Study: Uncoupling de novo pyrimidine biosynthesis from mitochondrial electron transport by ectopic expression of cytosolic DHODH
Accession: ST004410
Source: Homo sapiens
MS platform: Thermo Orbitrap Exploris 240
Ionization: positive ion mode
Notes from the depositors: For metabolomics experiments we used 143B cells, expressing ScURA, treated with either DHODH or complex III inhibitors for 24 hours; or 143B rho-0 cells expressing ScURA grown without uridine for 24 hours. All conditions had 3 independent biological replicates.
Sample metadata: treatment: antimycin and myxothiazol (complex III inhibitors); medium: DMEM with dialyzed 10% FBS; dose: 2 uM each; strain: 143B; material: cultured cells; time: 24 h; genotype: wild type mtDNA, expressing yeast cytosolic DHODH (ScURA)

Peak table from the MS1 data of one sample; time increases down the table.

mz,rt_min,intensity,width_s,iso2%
451.230,1.40,1.0e5,14,-
163.075,1.41,1.1e6,11,-
209.154,1.41,9.1e5,15,-
114.037,1.41,7.4e5,8,-
311.179,1.41,5.7e5,30,-
281.102,1.41,5.3e5,18,-
312.253,1.41,4.1e5,20,-
323.185,1.41,4.0e5,20,-
101.060,1.41,3.8e5,12,-
258.206,1.41,3.8e5,9,-
181.122,1.41,3.5e5,14,-
240.196,1.41,3.2e5,8,-
180.175,1.41,2.8e5,7,-
189.069,1.41,2.6e5,7,-
235.169,1.41,2.4e5,13,-
235.154,1.41,2.3e5,9,-
73.065,1.41,2.3e5,8,-
285.170,1.41,1.9e5,12,-
310.238,1.41,1.9e5,15,-
260.132,1.41,1.8e5,8,-
491.361,1.41,1.7e5,13,-
214.180,1.41,1.7e5,9,-
238.180,1.41,1.5e5,12,-
241.216,1.41,1.5e5,26,-
344.136,1.41,1.5e5,11,-
233.190,1.41,1.3e5,15,-
91.055,1.41,1.3e5,6,-
223.096,1.41,1.3e5,15,-
332.280,1.41,1.2e5,13,-
411.238,1.41,1.2e5,17,-
254.175,1.41,1.2e5,7,-
348.274,1.41,9.3e4,5,-
239.128,1.43,9.1e5,13,-
183.138,1.43,8.6e5,14,-
523.359,1.43,8.6e5,21,-
225.148,1.43,7.7e5,12,-
358.223,1.43,7.0e5,10,-
228.196,1.43,6.8e5,14,-
251.185,1.43,4.0e5,9,-
224.186,1.43,3.6e5,6,-
200.164,1.43,3.4e5,11,-
211.133,1.43,3.4e5,14,-
230.139,1.43,2.3e5,11,-
213.112,1.43,2.2e5,11,-
223.169,1.43,2.2e5,16,-
131.107,1.43,2.1e5,10,-
505.212,1.43,2.1e5,6,-
179.107,1.43,2.1e5,20,-
229.143,1.43,2.1e5,10,-
223.133,1.43,2.1e5,12,-
476.307,1.43,2.1e5,11,-
227.128,1.43,2.0e5,15,-
251.164,1.43,1.9e5,15,-
245.201,1.43,1.9e5,19,-
177.127,1.43,1.7e5,8,-
288.253,1.43,1.6e5,23,-
139.112,1.43,1.5e5,6,-
256.154,1.43,1.3e5,6,-
220.133,1.43,1.3e5,9,-
308.222,1.43,1.3e5,9,-
256.264,1.43,1.3e5,7,-
172.170,1.44,8.7e5,11,-
309.127,1.44,8.7e5,6,-
494.324,1.44,6.0e5,15,-
228.159,1.44,4.6e5,12,-
266.172,1.44,4.4e5,7,-
186.149,1.44,4.3e5,9,-
482.360,1.44,3.5e5,17,-
518.322,1.44,3.5e5,18,-
272.258,1.44,3.0e5,21,-
89.060,1.44,2.6e5,11,-
579.284,1.44,2.5e5,6,-
432.280,1.44,2.5e5,9,-
181.159,1.44,2.4e5,14,-
237.185,1.44,2.3e5,15,-
197.154,1.44,2.1e5,14,-
191.128,1.44,2.0e5,10,-
161.096,1.44,1.8e5,18,-
221.154,1.44,1.8e5,15,-
295.246,1.44,1.7e5,17,-
219.175,1.44,1.6e5,11,-
105.034,1.44,1.5e5,12,-
109.101,1.44,1.4e5,10,-
131.070,1.44,1.3e5,23,-
234.149,1.44,1.3e5,9,-
246.170,1.44,1.3e5,12,-
164.143,1.44,1.3e5,6,-
504.308,1.44,1.3e5,11,-
178.159,1.44,1.3e5,8,-
336.202,1.44,1.0e5,6,-
497.343,1.46,8.6e5,19,-
227.164,1.46,5.1e5,11,-
198.185,1.46,4.0e5,8,-
171.102,1.46,3.9e5,11,-
468.309,1.46,3.5e5,15,-
398.129,1.46,3.4e5,12,-
257.222,1.46,2.9e5,9,-
217.107,1.46,2.6e5,12,-
408.324,1.46,2.5e5,13,-
193.122,1.46,2.3e5,17,-
